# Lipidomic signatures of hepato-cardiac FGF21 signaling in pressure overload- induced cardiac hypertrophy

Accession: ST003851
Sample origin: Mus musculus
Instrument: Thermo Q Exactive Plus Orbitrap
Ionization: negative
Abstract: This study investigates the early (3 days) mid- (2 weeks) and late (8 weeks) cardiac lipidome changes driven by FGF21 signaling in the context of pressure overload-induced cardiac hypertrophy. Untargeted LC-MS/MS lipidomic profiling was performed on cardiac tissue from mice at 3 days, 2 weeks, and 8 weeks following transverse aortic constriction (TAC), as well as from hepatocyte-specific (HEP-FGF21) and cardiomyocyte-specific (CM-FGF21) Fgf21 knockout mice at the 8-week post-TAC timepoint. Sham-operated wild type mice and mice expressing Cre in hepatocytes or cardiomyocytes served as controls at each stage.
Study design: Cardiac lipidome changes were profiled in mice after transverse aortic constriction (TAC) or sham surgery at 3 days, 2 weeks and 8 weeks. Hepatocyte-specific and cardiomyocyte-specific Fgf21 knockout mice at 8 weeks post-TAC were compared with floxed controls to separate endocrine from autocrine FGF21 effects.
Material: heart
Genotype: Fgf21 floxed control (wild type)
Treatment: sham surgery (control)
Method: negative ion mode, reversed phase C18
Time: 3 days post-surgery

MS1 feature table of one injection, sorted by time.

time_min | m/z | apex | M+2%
5.07 | 749.546 | 1.0e5 | -
5.07 | 314.861 | 9.0e4 | -
5.08 | 804.498 | 1.0e5 | -
5.08 | 212.997 | 9.6e4 | -
5.08 | 331.829 | 7.1e4 | -
5.09 | 807.502 | 1.1e5 | -
5.09 | 210.916 | 6.6e4 | -
5.09 | 298.866 | 6.5e4 | -
5.09 | 1047.492 | 6.3e4 | -
5.12 | 860.546 | 2.3e5 | -
5.13 | 806.499 | 2.0e5 | -
5.13 | 997.476 | 1.4e5 | -
5.13 | 245.004 | 8.8e4 | -
5.14 | 308.998 | 1.1e5 | -
5.14 | 363.009 | 7.1e4 | -
5.14 | 788.525 | 6.2e4 | -
5.15 | 996.476 | 7.6e4 | -
5.15 | 284.997 | 7.5e4 | -
5.16 | 358.848 | 9.2e4 | -
5.16 | 816.520 | 8.0e4 | -
5.16 | 794.535 | 6.5e4 | -
5.17 | 786.509 | 8.4e4 | -
5.18 | 962.523 | 9.2e4 | -
5.18 | 998.477 | 7.6e4 | -
5.19 | 734.478 | 1.9e5 | -
5.20 | 908.583 | 1.1e5 | -
5.21 | 220.887 | 8.7e4 | -
5.22 | 735.481 | 8.2e4 | -
5.23 | 798.530 | 2.3e5 | -
5.23 | 832.515 | 2.1e5 | -
5.25 | 916.572 | 7.6e4 | -
5.27 | 341.858 | 2.7e5 | -
5.27 | 276.992 | 8.2e4 | -
5.27 | 379.020 | 7.6e4 | -
5.27 | 252.990 | 6.8e4 | -
5.28 | 340.860 | 1.9e5 | -
5.28 | 273.017 | 1.5e5 | -
5.28 | 212.997 | 1.1e5 | -
5.28 | 289.012 | 1.0e5 | -
5.28 | 513.019 | 8.5e4 | -
5.28 | 230.988 | 8.5e4 | -
5.28 | 353.005 | 7.4e4 | -
5.28 | 207.004 | 7.3e4 | -
5.28 | 185.002 | 6.8e4 | -
5.28 | 533.006 | 6.6e4 | -
5.29 | 942.549 | 1.9e5 | -
5.29 | 164.996 | 7.6e4 | -
5.29 | 619.022 | 7.0e4 | -
5.29 | 435.008 | 6.9e4 | -
5.29 | 407.015 | 6.7e4 | -
5.30 | 431.033 | 7.4e4 | -
5.30 | 477.018 | 7.2e4 | -
5.30 | 637.031 | 7.1e4 | -
5.30 | 473.005 | 6.8e4 | -
5.30 | 475.022 | 6.6e4 | -
5.32 | 736.493 | 1.7e5 | -
5.32 | 401.042 | 7.3e4 | -
5.32 | 661.032 | 7.0e4 | -
5.32 | 285.017 | 6.9e4 | -
5.32 | 471.009 | 6.5e4 | -
5.32 | 567.028 | 6.5e4 | -
5.33 | 794.507 | 2.5e5 | -
5.33 | 162.892 | 2.1e5 | -
5.33 | 865.536 | 1.1e5 | -
5.33 | 164.894 | 9.7e4 | -
5.33 | 483.046 | 8.9e4 | -
5.33 | 519.027 | 8.9e4 | -
5.33 | 581.024 | 8.6e4 | -
5.33 | 842.535 | 7.7e4 | -
5.33 | 236.995 | 7.2e4 | -
5.33 | 286.996 | 7.1e4 | -
5.33 | 228.992 | 6.7e4 | -
5.33 | 377.025 | 6.6e4 | -
5.33 | 249.015 | 6.5e4 | -
5.34 | 173.925 | 2.2e5 | -
5.34 | 828.519 | 1.5e5 | -
5.34 | 419.033 | 1.3e5 | -
5.34 | 187.977 | 1.2e5 | -
5.34 | 331.003 | 1.1e5 | -
5.34 | 583.040 | 9.3e4 | -
5.34 | 204.989 | 9.2e4 | -
5.34 | 194.923 | 9.0e4 | -
5.34 | 245.004 | 8.6e4 | -
5.34 | 158.892 | 7.3e4 | -
5.34 | 445.012 | 7.2e4 | -
5.34 | 641.045 | 7.2e4 | -
5.34 | 296.997 | 7.0e4 | -
5.34 | 928.512 | 7.0e4 | -
5.34 | 547.058 | 6.7e4 | -
5.34 | 543.028 | 6.7e4 | -
5.34 | 693.038 | 6.6e4 | -
5.34 | 445.032 | 6.4e4 | -
5.35 | 337.030 | 1.2e5 | -
5.35 | 385.011 | 9.6e4 | -
5.35 | 421.012 | 9.6e4 | -
5.35 | 671.035 | 7.9e4 | -
5.35 | 203.940 | 6.4e4 | -
5.36 | 1022.492 | 2.7e5 | -
5.36 | 769.501 | 2.5e5 | -
5.36 | 864.532 | 1.8e5 | -
5.36 | 373.011 | 1.6e5 | -
5.36 | 469.029 | 1.3e5 | -
5.36 | 891.551 | 1.2e5 | -
5.36 | 411.027 | 8.9e4 | -
5.36 | 625.050 | 8.9e4 | -
5.36 | 908.423 | 8.8e4 | -
5.36 | 269.005 | 8.7e4 | -
5.36 | 332.998 | 8.4e4 | -
5.36 | 523.040 | 8.2e4 | -
5.36 | 427.021 | 8.1e4 | -
5.36 | 599.035 | 7.9e4 | -
5.36 | 489.038 | 7.7e4 | -
5.36 | 173.002 | 7.7e4 | -
5.36 | 625.032 | 7.3e4 | -
5.36 | 531.009 | 6.8e4 | -
5.36 | 535.022 | 6.6e4 | -
5.36 | 178.995 | 6.5e4 | -
5.36 | 621.056 | 6.4e4 | -
5.37 | 790.503 | 2.4e5 | -
5.37 | 812.515 | 2.0e5 | -
5.37 | 355.020 | 1.7e5 | -
5.37 | 437.023 | 1.3e5 | -
5.37 | 515.052 | 7.9e4 | -
5.37 | 224.995 | 7.7e4 | -
5.37 | 763.512 | 7.5e4 | -
5.37 | 425.025 | 7.2e4 | -
5.37 | 665.044 | 7.2e4 | -
5.37 | 573.037 | 7.0e4 | -
5.37 | 263.015 | 6.8e4 | -
5.37 | 669.039 | 6.7e4 | -
5.37 | 675.047 | 6.6e4 | -
5.38 | 226.994 | 1.5e5 | -
5.38 | 255.026 | 8.1e4 | -
5.38 | 406.997 | 7.6e4 | -
5.38 | 298.996 | 7.3e4 | -
5.38 | 959.437 | 7.0e4 | -
5.38 | 539.035 | 6.9e4 | -
5.38 | 331.023 | 6.8e4 | -
5.39 | 909.422 | 1.4e5 | -
5.39 | 403.021 | 8.9e4 | -
5.39 | 411.047 | 8.4e4 | -
5.39 | 852.576 | 6.6e4 | -
5.39 | 559.041 | 6.4e4 | -
5.39 | 244.985 | 6.3e4 | -
5.40 | 204.940 | 1.3e5 | -
5.40 | 202.993 | 1.3e5 | -
5.40 | 405.017 | 1.2e5 | -
5.40 | 487.021 | 1.1e5 | -
5.40 | 601.031 | 9.6e4 | -
5.40 | 413.006 | 9.4e4 | -
5.40 | 202.939 | 8.8e4 | -
5.40 | 271.001 | 8.1e4 | -
5.40 | 367.004 | 8.0e4 | -
5.40 | 198.941 | 7.8e4 | -
5.40 | 433.048 | 7.6e4 | -
5.40 | 385.031 | 7.6e4 | -
5.40 | 639.029 | 6.7e4 | -
5.40 | 461.043 | 6.7e4 | -
5.40 | 190.887 | 6.4e4 | -
5.40 | 447.008 | 6.3e4 | -
5.40 | 555.046 | 6.2e4 | -
5.41 | 197.002 | 1.2e5 | -
5.41 | 481.013 | 8.5e4 | -
5.41 | 245.004 | 8.0e4 | -
5.41 | 295.001 | 8.0e4 | -
5.41 | 359.014 | 7.7e4 | -
5.41 | 491.034 | 7.5e4 | -
5.41 | 605.043 | 7.1e4 | -
5.41 | 517.031 | 7.0e4 | -
5.41 | 527.015 | 7.0e4 | -
5.41 | 589.032 | 6.9e4 | -
5.41 | 425.006 | 6.5e4 | -
5.41 | 361.030 | 6.4e4 | -
5.42 | 387.027 | 1.6e5 | -
5.42 | 561.037 | 1.1e5 | -
5.42 | 235.000 | 1.1e5 | -
5.42 | 319.003 | 9.1e4 | -
5.42 | 431.016 | 8.7e4 | -
5.42 | 369.036 | 8.6e4 | -
5.42 | 435.027 | 8.3e4 | -
5.42 | 575.053 | 7.8e4 | -
5.42 | 320.998 | 7.4e4 | -
5.42 | 459.028 | 7.3e4 | -
5.42 | 207.138 | 7.2e4 | -
5.42 | 531.027 | 6.7e4 | -
5.42 | 679.059 | 6.6e4 | -
5.42 | 169.007 | 6.5e4 | -
5.42 | 409.031 | 6.3e4 | -
5.43 | 259.001 | 1.7e5 | -
5.43 | 291.007 | 1.6e5 | -
5.43 | 433.012 | 9.9e4 | -
5.43 | 367.020 | 9.2e4 | -
5.43 | 301.012 | 9.1e4 | -
5.43 | 223.019 | 8.1e4 | -
5.43 | 776.537 | 7.9e4 | -
5.43 | 623.034 | 7.9e4 | -
5.43 | 473.005 | 6.6e4 | -
5.43 | 219.004 | 6.6e4 | -
5.43 | 525.019 | 6.4e4 | -
5.43 | 463.039 | 6.4e4 | -
5.43 | 673.051 | 6.2e4 | -
5.44 | 238.995 | 9.8e4 | -
5.44 | 162.998 | 9.3e4 | -
5.44 | 281.006 | 8.6e4 | -
5.44 | 248.999 | 8.4e4 | -
5.44 | 719.488 | 8.3e4 | -
5.44 | 509.024 | 8.1e4 | -
5.44 | 699.066 | 7.1e4 | -
5.44 | 503.015 | 7.0e4 | -
5.44 | 247.020 | 6.7e4 | -
5.44 | 315.028 | 6.4e4 | -
5.45 | 343.853 | 1.2e5 | -
5.45 | 229.009 | 1.0e5 | -
5.45 | 230.988 | 9.2e4 | -
5.45 | 335.014 | 7.6e4 | -
5.45 | 641.025 | 6.7e4 | -
5.46 | 186.998 | 1.2e5 | -
5.46 | 455.014 | 9.9e4 | -
5.46 | 529.031 | 9.3e4 | -
5.46 | 195.006 | 8.8e4 | -
5.46 | 479.034 | 8.8e4 | -
5.46 | 453.018 | 8.0e4 | -
5.46 | 597.019 | 7.5e4 | -
5.46 | 313.012 | 7.1e4 | -
5.46 | 319.039 | 6.9e4 | -
5.46 | 909.551 | 6.6e4 | -
5.47 | 806.536 | 9.1e4 | -
5.48 | 549.018 | 6.4e4 | -
5.49 | 212.997 | 9.7e4 | -
5.52 | 383.015 | 1.2e5 | -
5.52 | 245.004 | 9.2e4 | -
5.53 | 332.827 | 1.5e5 | -
5.53 | 247.000 | 1.4e5 | -
5.53 | 353.025 | 1.2e5 | -
5.53 | 212.997 | 9.9e4 | -
5.53 | 205.009 | 9.5e4 | -
5.53 | 816.519 | 6.9e4 | -
5.53 | 256.985 | 6.7e4 | -
5.54 | 220.887 | 7.6e4 | -
5.55 | 789.528 | 9.0e4 | -
5.56 | 314.861 | 8.6e4 | -
5.58 | 199.850 | 1.6e5 | -
5.58 | 895.535 | 1.2e5 | -
5.58 | 828.519 | 1.1e5 | -
5.58 | 229.861 | 8.1e4 | -
5.58 | 298.866 | 6.6e4 | -
5.58 | 401.882 | 6.3e4 | -
5.59 | 215.845 | 2.3e5 | -
5.59 | 765.577 | 1.6e5 | -
5.59 | 259.901 | 1.4e5 | -
5.59 | 485.025 | 7.6e4 | -
5.59 | 808.515 | 7.2e4 | -
5.59 | 210.916 | 6.3e4 | -
5.60 | 198.863 | 2.0e5 | -
5.60 | 305.023 | 1.3e5 | -
5.60 | 287.904 | 1.2e5 | -
5.60 | 176.997 | 1.1e5 | -
5.60 | 202.856 | 1.1e5 | -
5.60 | 301.956 | 1.0e5 | -
5.60 | 984.476 | 6.8e4 | -
5.60 | 563.033 | 6.6e4 | -
5.60 | 256.906 | 6.3e4 | -
5.61 | 180.972 | 1.0e5 | -
5.61 | 230.988 | 9.9e4 | -
5.61 | 985.476 | 9.7e4 | -
5.61 | 212.997 | 9.5e4 | -
5.61 | 359.846 | 8.5e4 | -
5.61 | 190.993 | 7.7e4 | -
5.61 | 950.523 | 6.5e4 | -
5.63 | 878.593 | 1.2e5 | -
5.63 | 832.550 | 9.8e4 | -
5.63 | 347.014 | 8.1e4 | -
5.64 | 814.540 | 1.3e5 | -
5.64 | 924.577 | 1.1e5 | -
5.64 | 611.034 | 8.2e4 | -
5.64 | 336.993 | 7.3e4 | -
5.64 | 185.002 | 6.6e4 | -
5.65 | 950.592 | 7.8e4 | -
5.65 | 243.953 | 7.2e4 | -
5.65 | 385.031 | 6.6e4 | -
5.66 | 925.408 | 1.7e5 | -
5.66 | 1084.367 | 1.0e5 | -
5.66 | 549.038 | 8.6e4 | -
5.66 | 381.020 | 7.5e4 | -
5.66 | 268.986 | 7.4e4 | -
5.66 | 193.086 | 7.0e4 | -
5.66 | 1083.368 | 6.9e4 | -
5.67 | 854.496 | 2.2e5 | -
5.67 | 298.996 | 8.6e4 | -
5.67 | 208.983 | 7.9e4 | -
5.67 | 417.001 | 7.0e4 | -
5.67 | 553.050 | 6.8e4 | -
5.67 | 791.507 | 6.3e4 | -
5.67 | 565.012 | 6.3e4 | -
5.68 | 527.035 | 7.8e4 | -
5.68 | 661.069 | 7.2e4 | -
5.68 | 557.025 | 6.9e4 | -
5.69 | 920.440 | 1.2e5 | -
5.69 | 467.014 | 8.9e4 | -
5.69 | 245.004 | 8.5e4 | -
5.69 | 445.032 | 7.9e4 | -
5.69 | 545.043 | 7.2e4 | -
5.69 | 435.008 | 6.9e4 | -
5.69 | 629.061 | 6.7e4 | -
5.69 | 621.038 | 6.7e4 | -
5.69 | 649.032 | 6.6e4 | -
5.70 | 212.997 | 1.1e5 | -
5.70 | 507.028 | 7.8e4 | -
5.70 | 705.057 | 7.7e4 | -
5.70 | 671.036 | 7.5e4 | -
5.70 | 599.035 | 6.9e4 | -
5.70 | 363.029 | 6.5e4 | -
5.72 | 884.440 | 1.4e5 | -
5.72 | 365.025 | 1.0e5 | -
5.72 | 800.525 | 1.0e5 | -
5.72 | 615.046 | 9.0e4 | -
5.72 | 756.498 | 7.3e4 | -
5.72 | 669.039 | 6.8e4 | -
5.72 | 655.041 | 6.4e4 | -
5.73 | 937.443 | 2.2e5 | -
5.73 | 795.518 | 1.4e5 | -
5.73 | 349.013 | 9.2e4 | -
5.73 | 463.023 | 8.2e4 | -
5.73 | 809.554 | 7.6e4 | -
5.73 | 317.007 | 7.3e4 | -
5.73 | 499.021 | 7.0e4 | -
5.73 | 481.030 | 6.8e4 | -
5.73 | 932.400 | 6.5e4 | -
5.73 | 683.054 | 6.4e4 | -
5.74 | 262.995 | 1.2e5 | -
5.74 | 267.010 | 1.1e5 | -
5.74 | 413.026 | 1.0e5 | -
5.74 | 300.992 | 8.8e4 | -
5.74 | 321.018 | 8.4e4 | -
5.74 | 399.010 | 8.4e4 | -
5.74 | 481.013 | 7.8e4 | -
5.74 | 182.986 | 7.7e4 | -
5.74 | 1000.493 | 6.4e4 | -
5.74 | 235.003 | 6.3e4 | -
5.74 | 609.038 | 6.2e4 | -
5.75 | 212.997 | 1.0e5 | -
5.75 | 545.026 | 7.9e4 | -
5.75 | 495.028 | 7.8e4 | -
5.75 | 327.008 | 7.7e4 | -
5.75 | 274.996 | 7.2e4 | -
5.75 | 263.015 | 7.0e4 | -
5.75 | 427.041 | 6.9e4 | -
5.75 | 575.016 | 6.4e4 | -
5.75 | 605.027 | 6.3e4 | -
5.76 | 222.999 | 1.3e5 | -
5.76 | 764.524 | 1.0e5 | -
5.76 | 491.034 | 8.2e4 | -
5.76 | 475.022 | 7.7e4 | -
5.76 | 264.991 | 7.1e4 | -
5.76 | 796.521 | 6.8e4 | -
5.76 | 409.031 | 6.8e4 | -
5.76 | 351.046 | 6.7e4 | -
5.77 | 265.011 | 1.1e5 | -
5.77 | 358.996 | 1.0e5 | -
5.77 | 659.036 | 8.8e4 | -
5.77 | 517.031 | 8.7e4 | -
5.77 | 533.042 | 8.3e4 | -
5.77 | 541.031 | 8.1e4 | -
5.77 | 217.009 | 7.7e4 | -
5.77 | 639.065 | 7.5e4 | -
5.77 | 473.005 | 7.4e4 | -
5.77 | 675.047 | 7.1e4 | -
5.77 | 535.022 | 6.8e4 | -
5.77 | 717.058 | 6.6e4 | -
5.77 | 481.333 | 6.6e4 | -
5.78 | 808.551 | 1.1e5 | -
5.78 | 293.176 | 9.9e4 | -
5.78 | 399.027 | 7.5e4 | -
5.78 | 657.056 | 6.9e4 | -
5.78 | 509.024 | 6.6e4 | -
5.79 | 744.498 | 1.1e5 | -
5.79 | 998.492 | 9.5e4 | -
5.79 | 569.024 | 8.4e4 | -
5.79 | 511.040 | 8.3e4 | -
5.79 | 255.026 | 7.7e4 | -
5.79 | 653.045 | 6.4e4 | -
5.80 | 351.009 | 1.6e5 | -
5.80 | 964.538 | 8.6e4 | -
5.80 | 215.013 | 7.5e4 | -
5.81 | 999.491 | 1.0e5 | -
5.81 | 230.988 | 8.2e4 | -
5.82 | 465.018 | 9.5e4 | -
5.82 | 279.006 | 7.6e4 | -
5.82 | 365.005 | 6.8e4 | -
5.82 | 447.008 | 6.6e4 | -
5.84 | 802.552 | 2.2e5 | -
5.84 | 320.998 | 6.7e4 | -
5.84 | 493.013 | 6.6e4 | -
5.85 | 215.845 | 2.5e5 | -
5.85 | 214.993 | 1.1e5 | -
5.85 | 267.006 | 9.6e4 | -
5.85 | 229.861 | 7.1e4 | -
5.85 | 627.029 | 6.5e4 | -
5.86 | 219.004 | 7.5e4 | -
5.87 | 892.547 | 1.8e5 | -
